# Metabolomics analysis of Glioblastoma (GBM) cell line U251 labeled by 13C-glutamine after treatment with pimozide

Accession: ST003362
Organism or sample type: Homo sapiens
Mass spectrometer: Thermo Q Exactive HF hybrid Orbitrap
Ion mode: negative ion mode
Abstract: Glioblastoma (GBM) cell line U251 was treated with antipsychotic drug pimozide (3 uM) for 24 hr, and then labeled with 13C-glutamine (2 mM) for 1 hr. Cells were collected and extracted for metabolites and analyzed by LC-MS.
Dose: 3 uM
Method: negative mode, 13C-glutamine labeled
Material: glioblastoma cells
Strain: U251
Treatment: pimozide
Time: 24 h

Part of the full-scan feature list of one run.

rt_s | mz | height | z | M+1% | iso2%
298 | 252.064 | 2.1e5 | - | - | -
298 | 177.903 | 1.9e5 | - | - | -
298 | 204.087 | 9.3e5 | 1 | 9 | -
299 | 175.061 | 1.9e5 | - | - | -
299 | 203.002 | 6.9e5 | 1 | 9 | 5
299 | 82.954 | 3.4e5 | - | - | -
300 | 215.973 | 2.5e5 | 1 | 13 | -
300 | 99.045 | 4.7e5 | 1 | 4 | -
300 | 285.910 | 4.0e5 | - | - | -
300 | 260.970 | 3.9e5 | 1 | 14 | -
300 | 321.887 | 3.7e5 | 1 | 10 | 95
300 | 157.931 | 3.2e5 | 1 | 12 | -
300 | 287.907 | 2.4e5 | - | - | -
300 | 243.967 | 2.7e5 | - | - | -
301 | 319.097 | 1.9e5 | - | - | -
302 | 94.995 | 3.0e5 | - | - | -
302 | 232.977 | 7.5e5 | - | - | -
302 | 132.049 | 6.0e5 | - | - | -
302 | 201.039 | 4.9e5 | - | - | -
302 | 251.951 | 4.4e5 | - | - | -
302 | 297.887 | 4.1e5 | - | - | -
302 | 131.045 | 3.8e5 | - | - | -
302 | 480.309 | 3.0e5 | 1 | 27 | -
302 | 227.960 | 1.9e5 | 1 | 23 | -
302 | 293.893 | 1.3e6 | - | - | -
302 | 295.890 | 1.3e6 | - | - | -
302 | 288.876 | 3.7e5 | - | - | -
302 | 290.873 | 3.5e5 | - | - | -
303 | 149.008 | 6.3e5 | - | - | -
303 | 353.904 | 2.1e5 | - | - | -
303 | 202.997 | 2.4e5 | - | - | -
303 | 478.293 | 1.9e5 | 1 | 27 | -
304 | 261.812 | 2.5e5 | - | - | -
304 | 162.839 | 4.4e5 | - | - | -
304 | 219.845 | 2.8e5 | - | - | -
304 | 256.822 | 4.1e5 | - | - | -
304 | 215.876 | 2.4e5 | - | - | -
304 | 317.830 | 2.0e5 | - | - | -
304 | 160.842 | 4.8e5 | - | - | -
304 | 169.834 | 4.2e5 | - | - | -
304 | 171.831 | 2.1e5 | - | - | -
304 | 253.826 | 3.6e5 | - | - | -
304 | 315.833 | 2.2e5 | - | - | -
304 | 167.837 | 2.9e5 | - | - | -
304 | 221.842 | 1.9e5 | - | - | -
305 | 258.818 | 4.0e5 | - | - | -
305 | 179.841 | 2.5e5 | - | - | -
306 | 209.042 | 2.0e5 | - | - | -
306 | 236.059 | 4.7e5 | - | - | -
306 | 181.838 | 2.1e5 | - | - | -
307 | 160.061 | 1.3e6 | 1 | 6 | -
307 | 299.055 | 2.3e5 | - | - | -
307 | 224.827 | 1.4e6 | 1 | 3 | 31
307 | 205.073 | 2.2e5 | - | - | -
307 | 222.830 | 1.5e6 | - | - | -
307 | 249.848 | 4.4e5 | - | - | -
307 | 150.889 | 2.7e5 | - | - | -
307 | 162.914 | 2.5e5 | - | - | -
307 | 132.900 | 2.1e5 | - | - | -
308 | 129.976 | 6.7e5 | - | - | -
308 | 110.976 | 3.7e5 | - | - | -
308 | 241.899 | 7.7e5 | - | - | -
308 | 251.845 | 2.6e5 | - | - | -
308 | 221.874 | 2.3e5 | - | - | -
308 | 214.880 | 7.4e5 | - | - | -
308 | 216.877 | 2.8e5 | - | - | -
308 | 210.007 | 2.4e5 | - | - | -
308 | 287.984 | 4.8e5 | - | - | -
308 | 282.841 | 4.1e5 | 1 | 6 | 68
308 | 185.007 | 2.1e5 | - | - | -
309 | 189.858 | 2.4e5 | - | - | -
309 | 187.861 | 4.0e5 | - | - | -
310 | 146.939 | 2.1e5 | - | - | -
310 | 87.009 | 9.8e5 | 1 | 4 | -
311 | 319.089 | 1.9e5 | 1 | 9 | -
311 | 292.070 | 3.5e5 | 1 | 14 | 33
311 | 261.812 | 3.1e5 | 1 | 5 | -
311 | 258.818 | 5.0e5 | - | - | -
312 | 256.822 | 5.0e5 | - | - | -
312 | 253.826 | 4.3e5 | - | - | -
313 | 219.845 | 3.8e5 | - | - | -
313 | 221.842 | 2.4e5 | - | - | -
314 | 72.993 | 2.1e5 | - | - | -
314 | 182.013 | 5.0e5 | - | - | -
316 | 203.056 | 2.7e5 | 1 | 6 | -
316 | 134.047 | 1.2e6 | 1 | 5 | -
316 | 329.085 | 4.5e5 | 1 | 14 | -
316 | 145.051 | 2.5e5 | - | - | -
316 | 326.110 | 5.0e5 | 1 | 14 | -
316 | 266.089 | 3.4e5 | 1 | 14 | -
317 | 171.009 | 2.1e5 | - | - | -
317 | 306.057 | 1.3e6 | 1 | 10 | -
319 | 524.298 | 3.8e5 | 1 | 27 | 4
320 | 522.283 | 8.1e5 | 1 | 26 | -
320 | 621.304 | 3.2e5 | - | - | -
320 | 171.043 | 3.5e5 | - | - | -
320 | 232.854 | 2.5e5 | - | - | -
321 | 181.072 | 5.4e5 | 1 | 8 | -
321 | 195.811 | 1.5e6 | - | - | -
322 | 130.015 | 2.0e5 | - | - | -
322 | 496.267 | 2.1e5 | - | - | -
322 | 190.018 | 2.6e5 | - | - | -
323 | 599.319 | 4.7e5 | 1 | 30 | 7
323 | 189.040 | 9.9e5 | 1 | 8 | -
323 | 199.805 | 9.1e5 | - | - | -
323 | 619.289 | 2.9e5 | 1 | 37 | -
323 | 201.802 | 1.9e5 | - | - | -
324 | 597.304 | 5.2e5 | 1 | 36 | -
324 | 185.022 | 2.5e5 | - | - | -
325 | 190.072 | 1.6e6 | - | - | -
325 | 178.026 | 1.3e6 | 1 | 7 | -
325 | 115.022 | 3.5e5 | - | - | -
325 | 88.039 | 2.8e5 | - | - | -
325 | 85.029 | 2.2e5 | - | - | -
325 | 129.019 | 1.2e6 | 1 | 8 | 11
325 | 133.033 | 1.2e6 | 1 | 3 | -
325 | 176.019 | 9.0e5 | - | - | -
325 | 204.944 | 3.4e5 | - | - | -
325 | 111.009 | 3.1e5 | 1 | 5 | 12
325 | 132.029 | 2.9e5 | - | - | -
325 | 662.102 | 5.7e5 | 1 | 27 | -
326 | 174.023 | 2.8e5 | - | - | -
328 | 167.837 | 8.4e5 | - | - | -
329 | 169.834 | 1.2e6 | - | - | -
329 | 171.831 | 6.0e5 | - | - | -
329 | 315.833 | 8.7e5 | - | - | -
329 | 317.830 | 6.2e5 | - | - | -
330 | 133.014 | 2.9e5 | - | - | -
330 | 218.067 | 1.1e6 | - | - | -
332 | 150.031 | 3.1e5 | - | - | -
332 | 187.942 | 2.3e5 | - | - | -
333 | 232.933 | 1.8e5 | - | - | -
333 | 175.025 | 5.9e5 | - | - | -
334 | 146.028 | 7.9e5 | - | - | -
334 | 170.024 | 4.1e5 | 1 | 8 | 30
334 | 210.931 | 2.0e5 | - | - | -
335 | 231.931 | 1.4e6 | - | - | -
335 | 208.934 | 2.9e5 | - | - | -
335 | 215.876 | 6.0e5 | - | - | -
335 | 195.905 | 2.6e5 | - | - | -
335 | 248.932 | 2.5e5 | - | - | -
336 | 196.902 | 2.2e5 | - | - | -
336 | 213.880 | 1.5e6 | - | - | -
336 | 177.903 | 5.2e5 | - | - | -
336 | 246.937 | 4.3e5 | - | - | -
336 | 260.965 | 2.8e5 | 1 | 14 | 62
336 | 209.045 | 2.8e5 | - | - | -
336 | 194.906 | 1.6e6 | - | - | -
336 | 185.022 | 2.4e5 | - | - | -
338 | 204.791 | 2.7e5 | - | - | -
338 | 361.780 | 1.9e5 | 1 | 9 | -
338 | 303.766 | 1.5e6 | 1 | 9 | 17
338 | 178.844 | 5.9e5 | - | - | -
338 | 241.757 | 5.7e5 | - | - | -
338 | 222.765 | 3.4e5 | - | - | -
338 | 243.754 | 3.4e5 | - | - | -
338 | 306.912 | 2.1e5 | 1 | 14 | 48
339 | 345.719 | 8.5e5 | 1 | 10 | 70
339 | 180.842 | 6.5e5 | - | - | -
339 | 343.721 | 4.1e5 | 1 | 5 | -
339 | 206.789 | 3.9e5 | - | - | -
339 | 199.816 | 3.6e5 | - | - | -
339 | 239.760 | 3.2e5 | - | - | -
339 | 197.818 | 2.3e5 | - | - | -
339 | 305.679 | 2.3e5 | - | - | -
339 | 285.707 | 2.1e5 | - | - | -
339 | 208.786 | 1.9e5 | - | - | -
339 | 287.705 | 1.9e5 | - | - | -
339 | 224.763 | 2.6e5 | - | - | -
339 | 257.733 | 7.0e5 | - | - | -
339 | 303.681 | 4.1e5 | - | - | -
339 | 259.731 | 6.5e5 | - | - | -
339 | 255.735 | 2.5e5 | - | - | -
339 | 302.769 | 2.5e5 | - | - | -
339 | 261.729 | 2.4e5 | - | - | -
339 | 254.881 | 1.8e5 | - | - | -
339 | 211.786 | 2.9e5 | - | - | -
340 | 227.970 | 6.7e5 | - | - | -
340 | 176.817 | 2.6e5 | - | - | -
340 | 180.813 | 2.2e5 | - | - | -
340 | 225.972 | 6.7e5 | - | - | -
340 | 178.815 | 4.5e5 | - | - | -
340 | 213.784 | 6.1e5 | - | - | -
340 | 215.781 | 4.4e5 | - | - | -
342 | 116.035 | 4.4e5 | - | - | -
342 | 245.971 | 3.3e5 | - | - | -
342 | 193.073 | 3.1e5 | - | - | -
342 | 287.982 | 1.9e5 | - | - | -
342 | 276.054 | 2.6e5 | - | - | -
342 | 98.025 | 2.6e5 | - | - | -
342 | 131.035 | 2.3e5 | - | - | -
342 | 189.060 | 6.6e5 | - | - | -
343 | 129.019 | 1.0e6 | - | - | -
343 | 303.050 | 2.8e5 | 1 | 14 | -
343 | 134.036 | 2.5e5 | - | - | -
344 | 270.910 | 2.2e5 | - | - | -
344 | 152.047 | 1.7e6 | - | - | -
344 | 148.033 | 3.7e5 | - | - | -
344 | 165.019 | 3.4e5 | - | - | -
344 | 169.834 | 1.1e6 | - | - | -
345 | 167.837 | 8.6e5 | - | - | -
345 | 171.831 | 5.9e5 | - | - | -
345 | 94.981 | 6.0e5 | - | - | -
346 | 158.020 | 3.5e5 | - | - | -
346 | 111.020 | 9.6e5 | - | - | -
346 | 114.030 | 7.3e5 | - | - | -
346 | 155.010 | 1.5e6 | 1 | 7 | 6
346 | 159.023 | 1.2e6 | - | - | -
348 | 98.972 | 3.9e5 | - | - | -
348 | 228.980 | 3.0e5 | - | - | -
348 | 177.041 | 2.0e5 | - | - | -
349 | 226.985 | 1.5e6 | - | - | -
349 | 187.072 | 8.5e5 | 1 | 10 | -
349 | 244.005 | 7.7e5 | 1 | 6 | 37
349 | 324.913 | 6.9e5 | 1 | 14 | 85
349 | 260.965 | 6.8e5 | - | - | -
349 | 193.026 | 3.6e5 | 1 | 18 | -
349 | 207.049 | 3.2e5 | - | - | -
349 | 328.906 | 1.9e5 | - | - | -
349 | 227.985 | 1.9e5 | - | - | -
349 | 191.020 | 1.0e6 | 1 | 10 | -
349 | 302.966 | 3.2e5 | 1 | 20 | 68
349 | 232.059 | 1.5e6 | - | - | -
349 | 176.056 | 9.2e5 | - | - | -
349 | 189.039 | 6.2e5 | 1 | 4 | -
349 | 167.018 | 5.8e5 | - | - | -
349 | 162.023 | 5.7e5 | - | - | -
349 | 260.059 | 4.4e5 | 1 | 16 | -
349 | 262.962 | 4.1e5 | - | - | -
349 | 222.030 | 3.3e5 | - | - | -
349 | 269.054 | 1.2e6 | - | - | -
349 | 147.044 | 6.7e5 | - | - | -
349 | 159.030 | 5.3e5 | - | - | -
349 | 271.051 | 3.7e5 | 1 | 7 | -
349 | 156.866 | 2.7e5 | - | - | -
349 | 217.083 | 1.9e5 | - | - | -
349 | 151.874 | 2.0e5 | - | - | -
350 | 170.997 | 5.8e5 | - | - | -
350 | 235.072 | 2.6e5 | - | - | -
351 | 152.002 | 4.2e5 | - | - | -
352 | 174.840 | 1.1e6 | - | - | -
352 | 261.812 | 8.5e5 | - | - | -
352 | 256.822 | 1.1e6 | - | - | -
352 | 258.818 | 1.1e6 | - | - | -
352 | 253.826 | 1.0e6 | - | - | -
352 | 198.808 | 9.0e5 | - | - | -
352 | 196.811 | 7.4e5 | - | - | -
352 | 179.841 | 6.4e5 | - | - | -
352 | 221.842 | 4.8e5 | - | - | -
352 | 176.837 | 3.6e5 | - | - | -
352 | 327.859 | 1.9e5 | - | - | -
352 | 172.842 | 1.2e6 | - | - | -
352 | 181.837 | 5.5e5 | - | - | -
352 | 167.837 | 5.0e5 | - | - | -
352 | 315.833 | 3.4e5 | - | - | -
352 | 203.799 | 3.2e5 | - | - | -
352 | 234.850 | 3.1e5 | - | - | -
352 | 169.834 | 6.5e5 | - | - | -
352 | 171.832 | 3.4e5 | - | - | -
353 | 157.037 | 9.4e5 | 1 | 3 | -
353 | 232.853 | 4.0e5 | - | - | -
353 | 260.815 | 3.8e5 | - | - | -
353 | 317.829 | 3.0e5 | 1 | 11 | -
353 | 219.845 | 7.5e5 | - | - | -
353 | 219.078 | 2.5e5 | - | - | -
355 | 243.062 | 6.3e5 | 1 | 12 | -
355 | 176.056 | 5.8e5 | 1 | 8 | -
355 | 244.005 | 3.7e5 | 1 | 6 | 39
355 | 290.928 | 5.4e5 | 1 | 9 | 95
355 | 635.341 | 2.0e5 | 1 | 41 | -
355 | 92.928 | 4.9e5 | - | - | -
356 | 198.075 | 8.4e5 | 1 | 8 | -
356 | 208.934 | 8.1e5 | - | - | -
356 | 210.931 | 4.4e5 | - | - | -
356 | 94.925 | 3.5e5 | - | - | -
356 | 262.962 | 3.6e5 | - | - | -
356 | 226.075 | 3.3e5 | - | - | -
356 | 302.966 | 5.0e5 | 1 | 18 | 50
356 | 176.046 | 4.1e5 | - | - | -
356 | 215.032 | 2.5e5 | - | - | -
356 | 207.049 | 4.3e5 | - | - | -
356 | 218.067 | 4.0e5 | - | - | -
356 | 178.054 | 6.0e5 | 1 | 15 | 15
356 | 267.016 | 2.8e5 | - | - | -
356 | 177.051 | 1.9e5 | - | - | -
358 | 193.815 | 5.8e5 | - | - | -
358 | 196.811 | 2.2e5 | - | - | -
359 | 232.854 | 2.5e5 | - | - | -
359 | 174.839 | 2.1e5 | - | - | -
359 | 179.841 | 2.0e5 | - | - | -
359 | 219.845 | 6.5e5 | - | - | -
359 | 127.001 | 6.4e5 | - | - | -
359 | 221.842 | 4.4e5 | - | - | -
359 | 198.808 | 2.7e5 | - | - | -
359 | 334.882 | 2.4e5 | 1 | 9 | 93
359 | 172.843 | 2.3e5 | - | - | -
359 | 234.850 | 1.9e5 | - | - | -
359 | 256.822 | 1.0e6 | - | - | -
359 | 258.818 | 9.4e5 | - | - | -
359 | 253.826 | 8.4e5 | - | - | -
359 | 144.923 | 8.3e5 | - | - | -
359 | 315.833 | 4.5e5 | 1 | 16 | 82
359 | 169.834 | 3.7e5 | - | - | -
359 | 260.815 | 3.5e5 | - | - | -
359 | 167.837 | 2.8e5 | - | - | -
359 | 124.991 | 2.1e5 | - | - | -
359 | 171.832 | 2.1e5 | - | - | -
359 | 261.812 | 5.8e5 | 1 | 8 | -
359 | 118.924 | 2.3e5 | 1 | 11 | -
361 | 271.069 | 5.7e5 | 1 | 14 | -
361 | 299.070 | 2.5e5 | 1 | 10 | -
361 | 228.980 | 3.7e5 | - | - | -
361 | 169.014 | 2.6e5 | - | - | -
361 | 162.077 | 2.0e5 | - | - | -
362 | 193.037 | 2.0e5 | - | - | -
362 | 209.045 | 2.8e5 | - | - | -
363 | 114.056 | 2.0e5 | - | - | -
363 | 166.051 | 2.4e5 | - | - | -
363 | 231.931 | 1.1e6 | - | - | -
363 | 189.039 | 8.5e5 | 1 | 9 | -
363 | 195.013 | 2.0e5 | - | - | -
363 | 187.043 | 5.2e5 | - | - | -
363 | 290.928 | 3.6e5 | 1 | 10 | -
363 | 302.966 | 3.5e5 | 1 | 18 | -
363 | 226.985 | 1.7e6 | - | - | -
363 | 198.075 | 8.7e5 | 1 | 8 | -
363 | 105.019 | 2.9e5 | - | - | -
364 | 227.985 | 2.1e5 | - | - | -
364 | 226.075 | 3.1e5 | - | - | -
364 | 267.016 | 2.5e5 | 1 | 21 | -
364 | 292.925 | 3.4e5 | - | - | -
364 | 304.962 | 2.4e5 | - | - | -
364 | 269.054 | 1.3e6 | 1 | 9 | 32
364 | 167.018 | 7.6e5 | - | - | -
364 | 193.017 | 5.0e5 | - | - | -
364 | 172.958 | 4.7e5 | - | - | -
364 | 207.049 | 4.5e5 | 1 | 6 | -
364 | 165.019 | 3.9e5 | - | - | -
364 | 176.056 | 3.1e5 | - | - | -
364 | 155.002 | 2.7e5 | - | - | -
364 | 233.077 | 2.3e5 | - | - | -
364 | 187.942 | 2.0e5 | - | - | -
364 | 140.986 | 1.7e6 | - | - | -
364 | 142.982 | 2.9e5 | - | - | -
364 | 121.029 | 2.1e5 | - | - | -
364 | 115.040 | 2.9e5 | - | - | -
366 | 256.822 | 9.4e5 | - | - | -
366 | 232.853 | 1.9e5 | - | - | -
366 | 253.827 | 8.0e5 | - | - | -
366 | 260.815 | 3.1e5 | - | - | -
366 | 219.845 | 6.1e5 | - | - | -
366 | 221.842 | 3.6e5 | - | - | -
366 | 258.818 | 9.1e5 | - | - | -
366 | 261.812 | 6.9e5 | 1 | 4 | -
367 | 266.087 | 2.2e5 | - | - | -
367 | 104.954 | 2.0e5 | - | - | -
368 | 258.055 | 1.1e6 | 1 | 10 | -
368 | 151.061 | 5.0e5 | - | - | -
368 | 257.063 | 3.5e5 | - | - | -
368 | 179.841 | 1.2e6 | - | - | -
369 | 132.012 | 1.3e6 | - | - | -
369 | 181.837 | 1.1e6 | - | - | -
369 | 197.067 | 2.8e5 | - | - | -
369 | 183.834 | 3.5e5 | - | - | -
370 | 202.802 | 2.9e5 | - | - | -
370 | 217.083 | 1.8e6 | 1 | 10 | -
370 | 222.100 | 2.8e5 | - | - | -
370 | 209.834 | 2.2e5 | - | - | -
370 | 188.041 | 1.8e5 | - | - | -
370 | 203.799 | 8.7e5 | - | - | -
370 | 207.836 | 6.3e5 | - | - | -
370 | 205.840 | 7.6e5 | - | - | -
370 | 601.152 | 3.5e5 | 1 | 15 | 37
370 | 189.035 | 9.3e5 | - | - | -
371 | 184.020 | 4.8e5 | - | - | -
371 | 165.019 | 2.5e5 | - | - | -
371 | 186.017 | 1.9e5 | - | - | -
371 | 200.805 | 1.2e6 | - | - | -
372 | 115.004 | 6.3e5 | - | - | -
372 | 119.017 | 7.8e5 | - | - | -
372 | 338.943 | 3.6e5 | - | - | -
372 | 139.032 | 1.8e5 | - | - | -
372 | 177.845 | 1.9e5 | - | - | -
372 | 218.067 | 2.0e5 | - | - | -
372 | 130.051 | 2.9e5 | - | - | -
372 | 195.033 | 2.7e5 | 1 | 23 | -
372 | 158.046 | 1.9e5 | - | - | -
372 | 309.112 | 7.6e5 | 1 | 12 | -
372 | 167.837 | 5.5e5 | - | - | -
372 | 178.054 | 1.9e5 | - | - | -
372 | 191.020 | 1.6e6 | - | - | -
372 | 256.822 | 9.4e5 | - | - | -
372 | 253.826 | 7.8e5 | - | - | -
372 | 169.834 | 7.2e5 | - | - | -
372 | 219.845 | 6.5e5 | - | - | -
372 | 505.987 | 6.0e5 | 1 | 8 | -
372 | 193.026 | 5.8e5 | - | - | -
372 | 267.016 | 3.8e5 | - | - | -
372 | 247.093 | 3.2e5 | - | - | -
372 | 228.981 | 3.1e5 | - | - | -
